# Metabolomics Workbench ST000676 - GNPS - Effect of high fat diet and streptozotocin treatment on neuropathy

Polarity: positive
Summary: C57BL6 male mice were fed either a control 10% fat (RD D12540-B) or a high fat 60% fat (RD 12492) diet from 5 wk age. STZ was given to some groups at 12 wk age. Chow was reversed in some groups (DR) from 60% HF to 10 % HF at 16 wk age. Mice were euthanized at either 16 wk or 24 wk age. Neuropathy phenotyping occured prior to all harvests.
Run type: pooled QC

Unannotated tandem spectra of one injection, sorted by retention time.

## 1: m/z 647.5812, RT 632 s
[145.098 = 20; 147.116 = 17; 149.135 = 13; 161.130 = 21; 175.147 = 18; 201.158 = 16; 203.177 = 16; 233.228 = 13; 273.267 = 18; 301.288 = 21; 359.299 = 65; 367.334 = 92; 369.335 = 18; 369.356 = 162; 371.299 = 47; 385.309 = 16; 439.353 = 17; 647.573 = 999]

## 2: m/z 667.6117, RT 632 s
[135.115 = 23; 147.115 = 22; 151.148 = 28; 244.211 = 22; 257.238 = 22; 368.347 = 48; 369.354 = 376; 370.353 = 999; 371.360 = 589; 372.362 = 200; 650.578 = 50; 667.604 = 261]

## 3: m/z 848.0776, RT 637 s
[263.237 = 93; 547.474 = 202; 549.488 = 303; 549.498 = 269; 549.518 = 135; 550.486 = 910; 550.520 = 135; 552.483 = 135; 573.479 = 206; 574.486 = 103; 574.523 = 551; 575.501 = 999; 576.497 = 414; 576.521 = 207; 576.535 = 414; 577.523 = 276; 602.510 = 282; 830.718 = 83]

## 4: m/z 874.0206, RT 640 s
[184.071 = 220; 573.490 = 205; 574.490 = 294; 575.504 = 645; 576.507 = 999; 577.513 = 105; 578.525 = 245; 591.532 = 121; 599.501 = 313; 600.506 = 775; 601.511 = 298; 602.523 = 225; 603.535 = 204; 617.556 = 78; 786.590 = 50; 838.733 = 64; 856.722 = 127; 856.756 = 344]

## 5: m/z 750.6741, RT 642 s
[60.046 = 29; 88.114 = 293; 102.092 = 412; 102.130 = 211; 369.348 = 250; 369.376 = 47; 470.417 = 54; 733.715 = 22; 750.673 = 999]

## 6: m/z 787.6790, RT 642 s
[184.073 = 544; 185.075 = 29; 185.087 = 44; 787.668 = 999]

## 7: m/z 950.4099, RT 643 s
[88.113 = 11; 102.122 = 12; 577.539 = 14; 612.885 = 38; 613.860 = 19; 613.895 = 205; 644.954 = 39; 645.947 = 444; 646.948 = 44; 933.781 = 41; 933.810 = 47; 950.407 = 999]

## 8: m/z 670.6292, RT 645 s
[148.124 = 25; 150.134 = 36; 162.141 = 21; 216.191 = 34; 260.245 = 34; 369.346 = 100; 370.357 = 569; 371.358 = 999; 372.362 = 868; 373.362 = 260; 653.414 = 36; 670.630 = 727]

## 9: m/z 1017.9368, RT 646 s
[135.121 = 6; 147.118 = 10; 233.226 = 6; 369.351 = 269; 577.515 = 8; 647.586 = 12; 649.595 = 7; 737.680 = 8; 858.805 = 8; 859.747 = 7; 859.774 = 7; 883.780 = 13; 935.800 = 7; 957.748 = 11; 959.758 = 7; 959.801 = 33; 1000.844 = 6; 1017.935 = 999]

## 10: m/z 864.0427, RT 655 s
[563.540 = 586; 564.539 = 999; 576.501 = 51; 577.513 = 211; 578.524 = 262; 579.537 = 46; 589.551 = 332; 589.575 = 72; 590.492 = 43; 590.510 = 43; 590.557 = 969; 591.565 = 56; 604.527 = 82; 604.556 = 44; 606.536 = 59; 846.775 = 188; 846.812 = 194; 846.873 = 102]

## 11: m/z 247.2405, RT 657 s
[81.073 = 192; 85.946 = 113; 93.076 = 309; 121.095 = 67; 127.957 = 999; 128.950 = 69; 135.120 = 213; 169.965 = 958; 186.991 = 882; 230.140 = 185; 247.242 = 734]

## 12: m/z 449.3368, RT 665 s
[59.063 = 999]

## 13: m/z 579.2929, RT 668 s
[301.140 = 999; 579.289 = 148]

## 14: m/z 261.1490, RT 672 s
[95.087 = 160; 98.977 = 999; 140.000 = 778; 141.005 = 195; 160.031 = 208]

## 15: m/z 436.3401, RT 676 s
[57.070 = 22; 88.108 = 16; 149.023 = 404; 167.030 = 90; 167.041 = 36; 217.049 = 25; 238.990 = 31; 261.036 = 74; 261.149 = 55; 279.052 = 27; 279.161 = 136; 374.955 = 19; 377.132 = 203; 391.281 = 550; 395.104 = 39; 395.133 = 26; 419.352 = 13; 436.338 = 999]

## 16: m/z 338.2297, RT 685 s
[59.062 = 720; 60.064 = 68; 60.069 = 34; 60.083 = 251; 88.112 = 67; 101.062 = 32; 111.085 = 40; 135.119 = 31; 149.020 = 99; 212.205 = 33; 240.235 = 37; 279.154 = 30; 293.186 = 31; 303.181 = 47; 303.313 = 31; 321.244 = 56; 321.315 = 155; 338.225 = 999]

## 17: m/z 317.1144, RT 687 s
[59.062 = 21; 80.948 = 8; 82.946 = 25; 83.083 = 17; 128.957 = 42; 196.954 = 13; 256.896 = 59; 256.954 = 44; 256.973 = 74; 317.112 = 999]

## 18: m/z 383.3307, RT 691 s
[301.139 = 999; 301.202 = 24; 383.336 = 504]

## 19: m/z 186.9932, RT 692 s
[54.939 = 121; 55.054 = 40; 88.024 = 204; 104.994 = 999; 113.972 = 29; 123.078 = 60; 127.955 = 292; 169.963 = 478; 186.995 = 686]

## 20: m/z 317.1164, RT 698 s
[88.111 = 12; 102.120 = 8; 107.966 = 9; 175.086 = 8; 196.914 = 6; 210.993 = 9; 256.962 = 55; 257.966 = 11; 282.257 = 39; 300.266 = 11; 317.114 = 999]

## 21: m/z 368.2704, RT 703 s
[88.112 = 999; 89.078 = 31; 89.116 = 420; 90.119 = 134; 323.333 = 29; 351.240 = 41; 368.267 = 770]

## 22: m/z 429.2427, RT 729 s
[149.095 = 103; 163.111 = 186; 165.090 = 999; 175.112 = 79; 177.090 = 126; 191.106 = 125; 201.127 = 50; 205.122 = 152; 219.138 = 85; 233.154 = 47; 261.185 = 43; 275.202 = 45; 289.215 = 52; 303.232 = 49; 317.247 = 53; 401.341 = 78; 411.362 = 96; 429.240 = 678]

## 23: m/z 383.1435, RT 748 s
[301.141 = 999; 383.145 = 104]
